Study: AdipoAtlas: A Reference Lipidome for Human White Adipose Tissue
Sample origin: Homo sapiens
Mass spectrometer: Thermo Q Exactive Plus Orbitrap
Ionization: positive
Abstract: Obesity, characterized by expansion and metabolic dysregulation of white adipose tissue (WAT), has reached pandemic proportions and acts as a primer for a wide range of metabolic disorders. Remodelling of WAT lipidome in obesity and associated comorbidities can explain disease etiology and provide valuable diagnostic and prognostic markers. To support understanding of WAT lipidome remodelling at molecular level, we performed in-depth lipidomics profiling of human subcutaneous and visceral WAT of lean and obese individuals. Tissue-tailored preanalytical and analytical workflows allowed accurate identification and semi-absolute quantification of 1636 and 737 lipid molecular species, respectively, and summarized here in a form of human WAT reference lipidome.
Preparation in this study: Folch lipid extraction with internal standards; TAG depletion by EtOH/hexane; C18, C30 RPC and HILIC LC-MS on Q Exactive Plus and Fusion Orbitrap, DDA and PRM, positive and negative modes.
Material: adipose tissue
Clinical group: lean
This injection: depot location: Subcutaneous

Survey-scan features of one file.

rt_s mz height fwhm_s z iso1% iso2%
67 133.134 3.3e6 10 - - -
67 268.175 1.1e6 8 - - -
67 251.125 8.7e5 9 - - -
67 224.128 6.9e5 13 - - -
67 173.049 6.6e5 10 - - -
68 312.202 4.0e6 9 1 14 -
68 302.979 1.1e6 6 - - -
68 356.228 1.0e6 9 - - -
68 204.113 9.2e5 9 - - -
68 260.164 9.1e5 10 - - -
68 282.155 7.1e5 9 - - -
68 255.120 6.8e5 9 - - -
68 253.141 5.6e5 8 - - -
68 267.996 1.9e6 10 - - -
68 111.081 1.1e6 12 - - -
68 295.175 1.0e6 9 - - -
68 269.995 9.5e5 10 - - -
68 269.136 8.5e5 11 - - -
68 202.144 5.2e5 10 - - -
69 193.144 1.9e6 9 - - -
69 209.074 8.6e5 8 - - -
69 295.151 6.7e5 9 - - -
69 251.149 6.6e5 8 - - -
69 211.144 6.6e5 9 - - -
69 309.167 5.6e5 9 - - -
69 235.190 1.5e6 9 - - -
69 141.091 1.4e6 12 - - -
69 197.117 8.5e5 5 - - -
69 157.086 7.5e5 13 - - -
70 167.107 1.7e6 14 - - -
70 149.071 1.4e6 9 - - -
70 171.102 1.2e6 12 - - -
70 153.091 1.2e6 13 - - -
70 112.087 1.2e6 9 - - -
70 221.074 9.3e5 10 - - -
70 139.075 8.6e5 14 - - -
70 229.141 8.0e5 13 - - -
70 125.096 6.9e5 14 - - -
70 218.211 5.4e5 9 - - -
70 141.000 3.1e6 78 - - -
70 267.156 1.7e6 9 1 18 -
70 123.081 1.5e6 17 - - -
70 205.083 1.3e6 10 - - -
70 227.128 8.1e5 8 - - -
70 137.096 7.8e5 14 - - -
70 246.170 7.2e5 11 - - -
70 153.102 5.9e5 8 - - -
70 115.076 5.8e5 12 - - -
70 107.086 5.4e5 14 - - -
71 216.085 5.6e6 76 - - -
71 185.117 1.2e6 26 - - -
71 215.089 8.3e5 72 - - -
71 214.095 7.9e5 18 - - -
71 233.078 7.4e5 10 - - -
71 181.122 7.1e5 18 - - -
71 121.101 6.3e5 26 - - -
71 123.117 6.0e5 16 - - -
71 244.154 6.0e5 12 - - -
71 179.107 5.6e5 13 - - -
71 217.107 5.5e5 10 - - -
71 251.185 2.5e6 10 1 16 -
71 209.154 1.4e6 13 1 14 -
71 211.133 1.4e6 10 - - -
71 169.086 1.0e6 14 - - -
71 197.117 8.9e5 9 - - -
71 166.052 8.7e5 9 - - -
71 165.091 8.0e5 12 - - -
71 213.112 5.7e5 12 - - -
71 143.107 5.2e5 13 - - -
72 173.107 3.8e6 10 1 14 -
72 391.011 3.0e6 8 - - -
72 257.211 7.1e5 9 - - -
72 199.133 6.5e5 11 - - -
72 193.122 5.6e5 12 - - -
72 109.102 1.4e6 12 - - -
72 225.148 9.9e5 13 - - -
72 214.084 9.6e5 9 - - -
72 169.122 8.4e5 18 - - -
72 229.144 6.6e5 9 - - -
73 179.064 5.5e6 10 1 11 -
73 307.248 2.1e6 9 - - -
73 207.138 5.5e5 13 - - -
73 256.208 4.6e6 9 - - -
73 227.164 2.6e6 10 1 17 -
73 393.009 1.3e6 8 - - -
73 213.149 6.3e5 21 - - -
73 392.014 5.9e5 8 - - -
73 127.112 5.3e5 12 - - -
74 255.211 1.2e6 9 - - -
74 211.097 6.4e5 11 - - -
74 139.112 6.3e5 27 - - -
75 155.107 1.3e6 12 - - -
75 151.112 7.5e5 22 - - -
75 195.138 7.2e5 25 - - -
75 251.164 6.0e5 10 - - -
75 198.149 9.0e5 9 - - -
75 264.232 6.3e5 17 - - -
75 309.227 5.9e5 9 - - -
75 319.163 5.5e5 15 - - -
76 183.102 3.9e6 13 1 12 -
76 211.054 3.3e6 9 1 10 -
76 200.128 2.6e6 10 1 12 -
76 291.236 2.3e6 10 - - -
76 187.065 1.7e6 12 1 8 -
76 149.060 1.4e6 9 - - -
76 121.065 1.2e6 10 - - -
76 145.122 1.2e6 10 - - -
76 225.160 9.0e5 10 - - -
76 214.084 8.7e5 3 - - -
76 200.165 8.6e5 13 - - -
76 238.178 8.3e5 10 - - -
76 288.217 5.6e5 9 - - -
76 216.196 2.3e6 8 1 16 -
76 328.082 6.0e5 9 - - -
77 179.027 9.7e5 11 1 10 -
78 227.128 8.2e5 22 - - -
79 252.217 1.8e6 7 1 16 -
79 266.173 1.2e6 10 - - -
79 326.085 1.8e6 8 - - -
79 171.149 1.2e6 13 - - -
79 219.174 1.0e6 17 1 16 -
79 214.084 7.0e5 9 - - -
81 244.191 5.6e6 10 1 15 -
81 289.248 1.0e6 9 1 16 -
81 116.053 8.6e5 11 - - -
81 328.017 5.9e5 5 - - -
81 226.180 5.3e6 10 1 13 -
81 225.069 4.8e6 10 1 12 5
81 219.149 5.9e5 10 1 16 -
82 194.067 1.9e6 10 - - -
82 267.001 1.3e6 21 - - -
82 205.074 6.6e5 4 - - -
82 278.190 2.3e6 17 1 26 -
82 473.071 7.4e5 8 - - -
83 206.076 7.9e5 9 1 14 -
83 306.243 7.8e5 15 - - -
83 214.084 7.4e5 8 - - -
83 268.999 5.5e5 21 - - -
84 471.073 1.6e6 9 - - -
84 206.079 7.1e5 10 1 16 76
84 146.980 3.7e6 11 - - -
84 164.040 2.0e6 9 1 10 -
85 239.085 7.7e5 11 - - -
85 259.238 5.7e5 12 - - -
85 277.128 5.6e5 13 1 14 -
85 205.085 5.3e5 5 - - -
86 214.180 4.7e6 13 1 13 -
86 236.162 1.1e6 13 1 16 -
86 379.305 1.0e6 14 - - -
86 246.243 6.2e5 12 1 16 -
89 214.084 6.6e5 6 - - -
90 163.075 1.9e6 12 1 12 -
90 441.788 1.1e6 16 2 52 -
90 251.162 9.9e5 9 1 15 -
90 214.084 7.2e5 10 - - -
91 193.159 1.7e6 17 1 14 -
91 239.128 1.6e6 14 - - -
91 223.096 9.6e5 16 1 14 -
91 175.148 8.1e5 18 1 20 -
91 261.110 6.7e5 13 1 17 -
91 149.023 2.3e6 16 1 9 -
92 308.028 2.5e6 21 1 15 -
92 211.169 1.6e6 19 - - -
95 219.095 1.3e6 12 1 14 -
95 310.026 1.1e6 21 1 14 -
97 141.066 5.4e6 6 - - -
97 299.121 1.9e6 12 - - -
98 273.254 3.3e6 17 1 17 -
98 266.152 1.6e6 17 - - -
99 146.980 4.0e6 4 - - -
100 246.132 1.0e6 13 - - -
100 251.181 1.0e6 18 1 11 -
102 141.066 6.2e6 8 1 7 -
103 146.980 4.4e6 27 - - -
103 271.063 2.0e6 12 1 17 34
104 214.085 7.2e5 16 - - -
104 235.190 1.5e6 11 - - -
106 252.217 6.9e5 11 1 17 -
106 121.966 6.8e5 43 - - -
106 214.084 6.7e5 5 - - -
106 103.956 1.3e6 40 - - -
109 263.081 2.9e6 14 - - -
113 167.013 1.0e6 180 - - -
114 295.231 1.4e6 4 - - -
116 225.196 2.2e6 11 - - -
116 226.123 2.6e6 13 1 16 -
116 177.055 1.2e6 37 - - -
117 214.084 7.0e5 12 - - -
118 240.051 5.5e5 12 1 13 -
120 214.084 7.6e5 12 - - -
121 255.157 1.8e6 12 1 15 -
122 249.206 1.7e6 12 - - -
122 384.772 7.0e5 30 - - -
122 286.144 6.0e6 18 1 17 -
122 233.175 4.5e6 12 1 13 -
122 103.956 1.2e6 141 - - -
123 285.079 3.5e6 13 1 18 32
123 612.307 8.2e5 16 1 38 11
123 278.233 5.4e5 12 - - -
123 118.065 2.1e6 4 - - -
